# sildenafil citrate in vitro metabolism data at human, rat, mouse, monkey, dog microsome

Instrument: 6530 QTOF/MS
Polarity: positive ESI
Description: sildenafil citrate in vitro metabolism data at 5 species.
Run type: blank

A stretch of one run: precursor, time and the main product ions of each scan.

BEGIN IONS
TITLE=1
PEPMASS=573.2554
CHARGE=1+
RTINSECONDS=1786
220.073 1
253.106 2
259.884 1
271.118 6
316.142 1
318.058 1
325.123 4
333.769 2
343.138 35
343.856 1
344.141 6
350.892 1
352.878 1
355.842 1
369.321 1
381.989 2
400.886 1
402.765 2
404.958 2
430.779 2
442.124 2
444.336 1
456.811 1
457.822 1
485.178 2
501.229 11
502.242 5
573.254 100
END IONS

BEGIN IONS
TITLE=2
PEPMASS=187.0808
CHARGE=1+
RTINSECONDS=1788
100.954 100
101.074 3
101.962 12
102.067 3
102.954 9
102.983 5
103.959 7
105.029 30
107.086 5
108.959 27
138.904 5
140.932 42
143.970 4
158.115 23
160.916 7
172.947 8
178.929 14
180.921 3
END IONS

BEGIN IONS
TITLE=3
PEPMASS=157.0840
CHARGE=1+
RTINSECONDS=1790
100.951 100
101.073 5
102.958 45
108.003 9
115.055 7
119.956 17
122.967 28
129.969 65
131.907 14
END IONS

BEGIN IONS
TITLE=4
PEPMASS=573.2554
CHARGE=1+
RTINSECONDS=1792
159.119 1
181.037 1
188.150 1
270.067 1
271.115 4
325.130 1
343.139 18
344.135 7
348.836 2
358.848 1
363.826 1
373.010 1
396.813 1
400.492 1
402.466 2
413.865 1
417.883 1
418.161 1
456.824 1
457.787 1
478.828 1
480.895 1
484.836 1
485.204 2
501.232 10
502.238 2
503.247 2
573.254 100
END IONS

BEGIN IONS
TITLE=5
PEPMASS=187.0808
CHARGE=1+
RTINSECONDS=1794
100.077 27
100.956 18
101.021 5
101.955 7
102.956 98
103.030 4
103.076 4
105.979 7
108.969 14
114.993 23
115.053 13
128.960 100
129.965 35
140.958 15
158.008 7
159.921 32
160.930 14
167.883 4
END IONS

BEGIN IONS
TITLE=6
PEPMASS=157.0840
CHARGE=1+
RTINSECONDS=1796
100.933 100
101.053 11
101.959 48
128.168 11
142.065 20
END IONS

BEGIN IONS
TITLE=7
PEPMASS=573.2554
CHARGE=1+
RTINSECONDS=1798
111.088 1
271.113 7
297.095 1
343.137 28
344.137 10
368.811 1
385.758 1
408.869 2
422.121 2
423.321 1
426.324 1
427.860 2
429.199 1
430.285 1
433.858 1
435.834 1
440.284 1
440.794 1
444.806 1
457.829 2
485.195 2
496.783 1
501.232 17
502.226 4
503.227 1
531.218 1
537.210 1
573.254 100
END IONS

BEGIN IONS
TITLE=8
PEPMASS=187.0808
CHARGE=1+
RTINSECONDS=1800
100.956 100
101.025 41
101.069 9
102.088 11
102.950 75
103.059 32
104.955 32
105.019 30
105.965 10
117.981 41
121.069 15
124.957 13
129.950 47
130.954 99
141.078 9
143.050 7
146.977 19
160.921 18
161.917 17
164.930 44
174.882 23
182.893 46
END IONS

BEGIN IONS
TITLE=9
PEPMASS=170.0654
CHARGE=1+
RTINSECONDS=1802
100.953 40
102.038 8
102.957 100
103.081 9
103.920 9
108.958 10
120.956 14
142.988 7
144.132 7
145.975 28
END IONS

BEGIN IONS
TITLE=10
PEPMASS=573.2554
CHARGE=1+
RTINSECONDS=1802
216.941 2
271.118 4
325.126 2
326.112 1
343.139 37
344.133 5
345.150 1
346.800 2
348.378 1
349.827 1
357.858 2
375.151 2
388.839 2
388.964 1
400.823 1
409.493 2
409.818 2
417.841 1
418.357 2
429.201 1
430.791 1
437.813 3
438.794 1
451.800 2
486.203 1
501.231 17
502.250 3
573.254 100
END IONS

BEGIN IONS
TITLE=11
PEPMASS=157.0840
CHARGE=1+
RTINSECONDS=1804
104.959 16
105.031 55
110.924 9
120.951 100
122.950 42
132.903 39
142.934 47
151.017 12
END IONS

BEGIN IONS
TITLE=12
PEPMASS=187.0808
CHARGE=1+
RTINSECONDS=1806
100.956 100
101.026 21
101.083 4
102.937 11
102.968 8
103.055 25
103.950 20
104.944 5
106.984 5
109.962 38
110.009 14
112.971 11
133.901 5
134.063 15
159.107 12
171.140 4
184.958 4
END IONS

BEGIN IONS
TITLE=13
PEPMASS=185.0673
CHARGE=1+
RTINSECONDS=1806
100.928 24
100.959 100
102.955 30
103.000 3
103.931 3
104.052 20
104.951 12
104.977 7
106.081 4
114.981 6
120.952 10
123.035 11
123.932 13
124.963 23
125.098 2
126.944 8
143.977 23
156.070 6
182.944 2
END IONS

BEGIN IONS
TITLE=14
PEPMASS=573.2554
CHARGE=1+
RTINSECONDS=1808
117.051 2
123.040 2
129.096 2
212.911 2
253.114 2
268.865 1
271.115 3
298.816 1
305.842 2
325.125 3
343.138 27
344.143 8
345.153 2
372.365 2
386.860 1
390.847 1
399.451 2
400.822 2
409.791 1
411.328 2
419.769 2
426.329 1
457.196 1
501.235 18
502.236 2
502.335 1
562.459 1
573.254 100
END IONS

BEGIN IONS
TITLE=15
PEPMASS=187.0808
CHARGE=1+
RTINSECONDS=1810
100.960 100
101.082 4
101.960 37
102.958 14
103.951 34
104.953 34
105.954 39
115.863 7
119.070 33
119.957 9
121.960 29
124.956 36
126.978 25
130.062 10
133.058 10
141.119 7
144.928 12
145.070 13
147.972 5
END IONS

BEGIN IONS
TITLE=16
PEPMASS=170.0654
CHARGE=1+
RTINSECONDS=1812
100.956 100
125.152 29
141.868 8
143.975 10
163.961 12
END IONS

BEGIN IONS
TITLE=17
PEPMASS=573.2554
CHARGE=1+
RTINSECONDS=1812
131.037 1
181.090 1
253.116 1
271.117 4
276.886 1
321.861 2
331.915 1
343.137 23
344.144 7
346.881 1
353.883 1
369.146 1
380.841 1
386.839 1
389.820 1
412.337 2
413.178 2
418.887 1
420.481 2
422.749 1
424.339 2
436.799 1
436.876 1
441.288 1
485.196 3
501.231 18
502.241 2
573.254 100
END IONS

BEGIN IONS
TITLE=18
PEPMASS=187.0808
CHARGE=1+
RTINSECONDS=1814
100.956 100
102.950 22
104.951 15
106.903 5
107.070 4
109.017 4
112.963 23
114.095 5
116.951 7
122.971 12
124.959 15
126.930 17
127.019 5
131.073 9
132.075 15
132.954 14
160.917 10
END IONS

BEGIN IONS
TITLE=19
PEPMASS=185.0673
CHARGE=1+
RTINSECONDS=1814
100.956 100
101.004 5
102.950 32
105.069 45
112.963 19
116.971 12
120.963 15
122.952 31
123.098 3
128.954 18
131.960 25
137.922 4
138.891 3
146.955 9
END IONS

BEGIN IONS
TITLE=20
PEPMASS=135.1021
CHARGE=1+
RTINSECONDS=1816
102.952 24
104.072 8
113.971 8
119.073 100
120.076 65
128.047 7
131.969 16
132.905 11
END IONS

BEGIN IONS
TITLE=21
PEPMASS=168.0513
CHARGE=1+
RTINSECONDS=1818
100.957 100
112.970 56
115.050 37
128.062 16
150.958 45
151.066 11
END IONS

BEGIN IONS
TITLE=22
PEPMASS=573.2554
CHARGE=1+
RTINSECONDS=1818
116.879 2
197.077 2
253.104 2
268.119 1
271.114 6
272.930 1
323.111 1
324.948 1
325.124 1
340.951 1
343.139 26
344.141 4
346.884 1
365.820 2
401.837 1
410.830 2
423.871 1
425.851 1
428.849 2
433.809 2
436.859 1
439.298 1
459.906 2
485.199 3
487.205 1
501.235 10
502.239 2
573.256 100
END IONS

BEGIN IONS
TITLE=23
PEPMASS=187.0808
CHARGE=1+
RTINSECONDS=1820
100.963 100
101.013 40
101.089 3
103.959 35
104.968 3
106.067 6
108.962 32
120.965 17
126.930 14
127.925 13
130.956 26
144.934 7
162.906 3
167.972 3
180.990 3
END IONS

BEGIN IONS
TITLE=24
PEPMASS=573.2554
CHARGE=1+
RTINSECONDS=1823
108.963 1
123.007 1
209.103 4
225.072 1
230.890 1
253.105 3
271.112 2
325.120 4
338.919 1
343.137 38
344.140 6
358.916 1
396.253 1
403.856 1
408.860 1
411.324 1
412.868 1
429.816 2
436.828 1
438.833 1
454.807 1
456.803 2
457.189 1
463.281 1
485.201 1
501.231 12
502.246 2
573.255 100
END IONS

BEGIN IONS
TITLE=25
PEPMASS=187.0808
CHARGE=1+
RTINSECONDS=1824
100.959 100
101.952 14
102.960 33
103.949 10
103.972 13
104.898 16
104.949 25
105.041 8
109.011 7
110.103 10
114.941 12
116.973 20
124.953 38
128.072 22
132.141 6
144.927 29
178.942 12
END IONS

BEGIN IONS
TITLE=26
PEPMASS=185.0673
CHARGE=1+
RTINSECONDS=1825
100.958 100
101.030 10
101.076 4
102.961 4
104.970 8
120.918 20
124.893 4
124.933 7
130.960 10
142.937 22
159.001 3
178.229 3
END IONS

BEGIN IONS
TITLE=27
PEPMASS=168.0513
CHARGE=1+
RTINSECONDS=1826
101.891 14
101.961 56
108.960 49
111.905 25
122.943 67
123.014 9
127.944 10
129.967 100
130.097 14
132.907 44
140.932 54
151.864 10
END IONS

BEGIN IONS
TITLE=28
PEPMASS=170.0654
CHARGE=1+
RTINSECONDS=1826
100.918 12
102.958 100
103.962 40
124.935 22
132.899 26
140.936 43
142.933 29
148.008 11
168.085 9
END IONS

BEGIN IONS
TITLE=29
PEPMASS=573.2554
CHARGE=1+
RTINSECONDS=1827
143.103 2
183.066 2
206.117 1
253.103 3
271.115 7
304.913 1
312.172 1
325.122 1
343.137 25
344.147 4
352.889 1
369.803 1
392.871 2
410.837 2
416.355 1
420.798 2
431.833 2
436.820 3
438.810 1
451.836 1
452.977 2
455.761 1
480.867 2
485.207 2
497.770 1
501.237 15
502.238 3
573.255 100
END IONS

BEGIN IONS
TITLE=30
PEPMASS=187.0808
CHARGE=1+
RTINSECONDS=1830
100.960 84
101.000 8
101.962 31
102.953 100
103.962 12
104.937 8
104.972 31
105.018 25
105.067 7
110.928 5
111.024 17
116.929 32
118.917 26
124.957 8
124.995 5
128.956 21
131.909 7
140.929 10
152.874 9
177.837 10
184.904 5
END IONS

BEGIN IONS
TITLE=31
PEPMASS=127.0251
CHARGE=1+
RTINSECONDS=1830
104.955 100
107.285 9
112.830 10
115.054 64
125.161 10
END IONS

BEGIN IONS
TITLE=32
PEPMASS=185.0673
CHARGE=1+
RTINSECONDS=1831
100.929 8
100.956 71
101.118 6
101.961 100
102.086 5
102.948 19
103.963 19
104.990 4
110.960 30
122.935 32
122.961 30
126.941 17
127.976 6
131.955 14
140.168 4
144.929 11
158.085 40
158.127 5
END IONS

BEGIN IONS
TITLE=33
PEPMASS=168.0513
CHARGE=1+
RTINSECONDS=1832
100.934 42
102.961 14
103.117 22
103.945 100
104.970 25
110.006 81
122.969 23
123.028 30
129.968 40
132.176 12
END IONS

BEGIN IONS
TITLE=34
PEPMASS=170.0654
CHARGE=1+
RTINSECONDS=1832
100.967 100
101.088 4
101.951 55
103.961 7
108.093 5
124.931 25
END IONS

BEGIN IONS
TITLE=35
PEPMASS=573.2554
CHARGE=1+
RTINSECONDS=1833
253.105 3
271.122 6
271.942 1
272.120 1
290.130 2
317.911 2
325.121 2
327.384 2
340.882 1
343.138 40
344.137 8
345.131 3
346.871 1
349.857 2
363.785 1
384.936 1
394.870 2
410.343 1
411.822 2
413.187 1
416.716 1
416.836 1
436.823 2
441.803 1
501.230 14
502.234 3
503.263 1
573.256 100
END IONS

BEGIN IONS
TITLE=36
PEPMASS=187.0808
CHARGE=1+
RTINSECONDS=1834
100.959 67
102.958 100
106.968 61
108.967 13
115.046 36
120.963 36
125.931 68
130.973 22
132.895 15
141.929 13
142.930 18
145.129 11
154.946 9
156.879 11
157.157 8
158.883 30
162.147 8
171.102 8
171.177 9
182.906 17
184.908 17
END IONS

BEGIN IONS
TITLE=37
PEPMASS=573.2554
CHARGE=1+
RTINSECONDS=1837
141.094 1
163.074 1
244.926 2
253.105 3
271.112 2
272.113 2
276.876 2
289.135 2
317.179 1
325.121 2
329.894 2
343.139 28
344.141 4
346.361 1
348.880 1
379.775 1
394.866 1
395.280 2
411.812 2
412.738 1
465.237 1
465.933 2
485.199 3
496.773 1
501.233 15
502.235 4
540.232 1
573.255 100
END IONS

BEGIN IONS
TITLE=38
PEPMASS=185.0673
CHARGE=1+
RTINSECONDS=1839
100.958 100
101.960 6
102.088 24
106.066 5
107.031 11
107.965 9
110.952 9
112.999 11
114.955 4
116.944 4
117.059 12
120.949 20
127.982 3
129.959 23
139.060 3
140.951 18
144.067 17
END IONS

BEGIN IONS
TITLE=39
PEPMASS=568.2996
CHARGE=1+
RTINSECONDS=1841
100.048 100
159.057 7
193.976 6
272.919 15
354.872 10
357.824 7
360.379 7
369.861 9
376.046 11
376.081 8
376.872 11
380.841 9
383.768 7
384.815 14
392.836 15
394.808 7
398.777 10
399.820 8
405.799 7
406.853 6
408.841 6
415.882 7
422.851 8
447.764 6
447.827 7
498.217 6
498.903 6
536.188 8
END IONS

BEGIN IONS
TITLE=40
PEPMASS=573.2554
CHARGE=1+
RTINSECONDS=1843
104.979 2
133.099 2
138.062 1
150.135 2
183.072 1
269.101 1
271.118 2
325.135 2
326.132 2
332.894 2
343.137 24
344.141 6
345.144 2
354.898 1
364.898 3
372.366 1
380.351 1
387.921 2
419.804 2
424.819 2
429.233 1
439.766 2
456.818 1
485.201 1
501.234 13
502.230 5
503.239 1
573.253 100
END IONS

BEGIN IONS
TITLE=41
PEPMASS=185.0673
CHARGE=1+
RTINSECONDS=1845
100.957 100
102.947 40
104.130 2
120.961 9
123.985 4
124.928 5
128.966 18
129.908 10
130.958 8
142.029 7
142.938 7
160.127 2
180.911 25
182.921 17
END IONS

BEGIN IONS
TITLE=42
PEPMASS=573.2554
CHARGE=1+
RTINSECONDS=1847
150.965 1
253.112 2
271.120 4
325.124 4
330.842 1
336.889 1
343.136 25
344.140 6
345.156 1
372.763 1
373.841 2
379.347 2
383.362 2
403.794 2
403.858 1
413.174 1
414.783 1
421.924 1
430.367 2
438.799 2
440.848 1
457.093 2
458.856 2
464.828 1
501.229 10
502.231 3
503.248 1
573.256 100
END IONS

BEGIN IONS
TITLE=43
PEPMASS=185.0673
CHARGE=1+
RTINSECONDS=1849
100.959 100
102.939 87
106.962 29
119.015 13
119.046 4
124.929 10
134.959 10
144.928 10
144.963 5
158.957 25
162.930 10
164.179 7
END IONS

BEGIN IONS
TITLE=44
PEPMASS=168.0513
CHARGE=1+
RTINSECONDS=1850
102.951 100
105.067 16
105.111 10
113.016 9
116.062 65
116.096 9
117.106 12
118.128 9
123.078 44
126.910 9
131.899 14
141.114 9
144.927 32
164.966 11
END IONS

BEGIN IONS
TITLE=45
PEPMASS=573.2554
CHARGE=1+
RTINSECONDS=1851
122.098 2
143.015 3
154.965 2
184.069 2
193.080 1
223.077 2
253.116 3
253.153 1
254.111 2
271.115 5
325.133 4
343.140 27
344.141 6
344.343 1
345.329 2
373.289 2
398.801 1
400.417 2
413.842 1
414.174 1
422.891 2
434.819 2
480.789 2
485.209 1
501.231 14
502.239 6
503.220 2
573.253 100
END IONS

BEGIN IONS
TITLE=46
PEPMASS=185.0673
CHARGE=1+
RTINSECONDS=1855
100.956 100
102.947 48
103.963 21
105.949 12
108.961 11
109.947 17
113.974 6
122.069 4
123.928 13
125.007 14
127.006 4
128.934 4
142.935 18
144.937 19
146.115 9
150.121 5
150.967 5
156.003 4
156.952 11
182.935 4
END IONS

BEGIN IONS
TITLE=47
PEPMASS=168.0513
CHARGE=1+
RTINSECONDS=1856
101.960 28
102.958 100
109.085 36
123.081 39
124.968 74
128.973 23
132.896 26
151.040 32
END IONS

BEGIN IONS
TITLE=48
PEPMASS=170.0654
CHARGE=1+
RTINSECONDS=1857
100.962 23
102.951 100
103.075 6
104.058 49
104.113 7
112.901 9
119.957 50
130.946 23
136.821 10
138.953 24
END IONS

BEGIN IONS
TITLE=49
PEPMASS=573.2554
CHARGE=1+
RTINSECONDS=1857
183.048 2
213.141 1
219.126 1
226.952 1
253.108 4
258.912 1
271.117 2
303.817 1
325.124 3
343.138 31
344.145 7
345.154 1
369.862 1
387.319 1
402.773 1
413.163 1
416.822 1
419.834 2
420.828 2
428.827 1
436.805 2
456.798 3
457.198 2
467.769 1
485.199 2
501.234 12
502.238 4
573.255 100
END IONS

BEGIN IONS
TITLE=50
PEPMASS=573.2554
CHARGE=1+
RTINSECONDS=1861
136.058 2
137.059 1
140.023 3
140.065 1
195.122 2
197.944 1
270.131 2
271.113 2
272.122 2
321.326 2
325.127 2
343.136 34
344.137 7
345.136 2
356.813 2
363.855 2
375.001 2
388.939 2
398.797 2
431.774 3
436.807 2
442.265 1
469.425 2
469.809 2
485.200 2
501.231 17
502.234 6
573.253 100
END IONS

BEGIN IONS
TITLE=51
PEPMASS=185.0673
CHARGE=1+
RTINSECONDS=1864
100.956 100
102.050 4
102.954 29
111.980 13
120.950 25
122.951 8
122.982 4
124.101 6
126.939 11
132.972 18
134.886 6
140.008 4
140.038 5
140.930 21
END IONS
